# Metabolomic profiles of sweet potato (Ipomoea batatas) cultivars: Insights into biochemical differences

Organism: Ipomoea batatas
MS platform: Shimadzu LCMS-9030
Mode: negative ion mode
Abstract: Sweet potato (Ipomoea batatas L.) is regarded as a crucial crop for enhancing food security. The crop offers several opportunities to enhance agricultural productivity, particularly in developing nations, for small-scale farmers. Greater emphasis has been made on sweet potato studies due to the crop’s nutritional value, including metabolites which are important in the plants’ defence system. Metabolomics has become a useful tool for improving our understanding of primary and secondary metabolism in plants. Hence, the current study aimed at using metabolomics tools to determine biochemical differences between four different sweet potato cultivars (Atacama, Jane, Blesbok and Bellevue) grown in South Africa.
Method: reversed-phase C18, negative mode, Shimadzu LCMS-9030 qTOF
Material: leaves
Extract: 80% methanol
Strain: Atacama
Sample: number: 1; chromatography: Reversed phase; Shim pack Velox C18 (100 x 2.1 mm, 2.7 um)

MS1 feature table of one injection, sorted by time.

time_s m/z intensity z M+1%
247 829.3098 1.2e3 - -
247 845.3823 2.6e3 1 38
247 867.3297 1.8e3 - -
247 736.1629 1.4e3 - -
247 858.1986 1.3e3 - -
247 733.1420 1.2e3 - -
247 443.0482 3.8e3 2 43
247 845.2482 2.4e3 1 64
247 656.1269 2.1e3 2 58
247 886.1951 1.9e3 - -
247 769.1997 1.7e3 1 56
247 691.1675 1.5e3 - -
247 479.1178 1.4e3 - -
247 840.1883 1.3e3 - -
247 437.1465 1.2e3 - -
247 546.2073 1.2e3 - -
247 541.0995 4.6e3 1 36
247 546.1345 2.7e3 - -
247 613.0860 2.1e3 - -
247 949.2433 1.9e3 1 59
247 373.0913 1.4e3 - -
247 417.2134 4.4e3 1 24
247 685.1697 2.6e3 - -
247 163.0761 2.3e3 - -
247 763.1519 1.9e3 1 54
247 507.1492 1.8e3 - -
247 445.1511 1.5e3 - -
247 593.1343 1.3e3 - -
247 973.3366 1.3e3 - -
247 505.1371 1.3e3 - -
248 473.0958 3.7e3 1 35
248 839.1850 2.7e3 - -
248 701.2116 2.2e3 - -
248 827.1856 1.7e3 - -
248 250.0647 1.5e3 - -
248 510.5680 1.2e3 - -
248 682.2818 1.2e3 - -
248 825.1747 1.1e3 - -
248 629.1554 1.1e3 - -
248 869.3457 3.9e3 1 48
248 460.2277 3.5e3 - -
248 779.3184 2.8e3 1 49
248 799.2142 2.6e3 1 50
248 289.0736 2.4e3 - -
248 735.1580 2.3e3 - -
248 640.1775 2.0e3 1 63
248 637.1609 1.7e3 - -
248 547.2080 1.3e3 - -
248 965.2698 1.2e3 - -
248 767.2156 4.6e3 1 35
248 799.2504 4.2e3 1 43
248 625.1556 2.9e3 1 48
248 545.2042 2.7e3 - -
248 805.2008 2.6e3 1 40
248 520.1918 2.5e3 - -
248 977.2660 2.0e3 - -
248 411.1668 1.7e3 - -
248 371.2079 1.2e3 - -
248 725.3055 1.2e3 - -
248 613.1969 3.8e3 1 45
248 621.1870 2.7e3 1 49
248 579.1531 2.6e3 1 41
248 665.3021 1.5e3 - -
248 817.1962 1.3e3 - -
248 667.1771 1.1e3 - -
249 813.2292 4.4e3 1 47
249 961.2459 4.2e3 1 48
249 350.0996 3.5e3 - -
249 681.2777 3.1e3 - -
249 270.0911 2.6e3 - -
249 510.0662 2.0e3 - -
249 787.2856 1.7e3 1 57
249 373.1874 3.1e3 - -
249 557.1717 2.4e3 - -
249 567.1190 2.4e3 1 39
249 823.5560 1.6e3 - -
249 377.1819 1.2e3 - -
249 971.2323 1.9e3 1 58
249 829.1282 1.8e3 1 47
249 907.2339 1.7e3 - -
249 949.3808 1.1e3 - -
249 765.2665 3.6e3 1 51
249 976.2659 2.9e3 - -
249 948.2650 2.0e3 - -
249 895.1428 1.8e3 - -
249 473.5964 1.4e3 - -
250 391.1974 1.8e3 - -
250 865.2229 1.3e3 - -
250 268.0656 1.1e3 - -
250 926.1562 4.7e3 - -
250 915.2620 2.4e3 1 48
250 493.0761 2.0e3 2 47
250 933.1185 1.9e3 - -
250 177.0558 1.5e3 - -
250 364.9975 1.5e3 - -
250 941.1479 3.6e3 1 54
250 853.2250 3.4e3 1 47
250 915.2040 2.3e3 1 70
250 491.0874 2.2e3 - -
250 395.3556 1.7e3 - -
250 831.2089 1.2e3 - -
250 685.0889 4.1e3 1 36
250 351.0950 1.8e3 - -
250 237.9781 1.1e3 - -
251 859.1046 2.0e3 1 44
251 396.3847 1.5e3 - -
251 577.1255 1.5e3 - -
251 537.1650 1.4e3 - -
251 584.7424 1.4e3 - -
251 299.9581 1.4e3 - -
251 291.0907 3.2e3 - -
251 829.2620 2.4e3 - -
251 396.1930 1.3e3 - -
251 765.0796 1.3e3 - -
251 725.0867 1.3e3 - -
251 807.2159 1.2e3 - -
251 945.1109 1.1e3 - -
251 499.2082 3.9e3 - -
251 317.0570 2.1e3 - -
251 757.1097 1.8e3 - -
251 855.2339 1.2e3 - -
251 917.2182 1.1e3 - -
251 677.4983 3.5e3 - -
251 711.0675 3.4e3 1 38
251 959.1237 3.1e3 1 51
251 396.4067 1.6e3 - -
251 395.5242 1.6e3 - -
251 396.4307 1.4e3 3 70
251 396.3177 1.1e3 - -
251 829.2934 1.1e3 - -
252 329.0668 3.2e3 - -
252 271.0244 2.8e3 - -
252 329.0015 2.2e3 - -
252 396.3597 1.8e3 - -
252 643.0628 1.6e3 - -
252 841.3042 1.5e3 2 81
252 895.1832 1.4e3 - -
252 395.7248 1.2e3 - -
252 711.3973 1.1e3 - -
252 915.1493 1.8e3 - -
252 777.2657 1.8e3 - -
252 625.0882 1.7e3 - -
252 627.1762 1.6e3 - -
252 396.2922 1.5e3 - -
252 396.7019 1.3e3 - -
252 396.2659 1.2e3 - -
252 243.0301 1.1e3 - -
252 814.0097 4.5e3 1 51
252 519.1160 3.2e3 1 31
252 300.0272 2.6e3 - -
252 396.3362 1.4e3 - -
252 537.2557 1.3e3 - -
252 499.0747 1.3e3 - -
252 576.2326 3.1e3 2 68
252 827.0225 2.7e3 1 41
252 451.0346 2.4e3 - -
252 597.0807 2.3e3 - -
252 395.4764 2.2e3 - -
252 727.2507 1.7e3 - -
252 395.4279 1.6e3 - -
252 395.5004 1.5e3 - -
252 787.1210 1.4e3 - -
252 596.3057 1.4e3 - -
252 395.7485 1.3e3 - -
252 396.4562 1.3e3 - -
252 396.5159 1.2e3 - -
252 395.6560 1.1e3 - -
253 749.1042 3.8e3 1 34
253 781.1101 2.3e3 1 48
253 563.1078 1.9e3 - -
253 395.3985 1.3e3 - -
253 887.4511 1.2e3 - -
253 343.0829 4.4e3 1 25
253 536.2535 2.0e3 2 44
253 583.2077 1.9e3 - -
253 919.2056 1.1e3 - -
253 678.5016 1.5e3 - -
253 677.3224 1.1e3 - -
253 907.1934 2.0e3 - -
253 900.2693 1.8e3 - -
253 395.3268 1.5e3 - -
253 701.1264 1.3e3 - -
254 430.0299 4.0e3 - -
254 462.9956 2.5e3 1 35
254 507.2720 2.3e3 - -
254 573.0362 1.9e3 - -
254 709.2522 1.5e3 1 43
254 789.0762 2.8e3 1 46
254 469.0513 1.3e3 - -
254 757.1791 1.1e3 - -
254 991.2941 1.4e3 - -
254 489.1073 1.3e3 - -
254 899.2664 4.3e3 - -
254 407.0546 2.6e3 - -
254 921.2498 1.5e3 1 52
254 423.0225 1.4e3 - -
254 889.2182 1.3e3 - -
254 713.2475 1.3e3 - -
254 901.2699 1.2e3 - -
254 416.9904 4.2e3 1 24
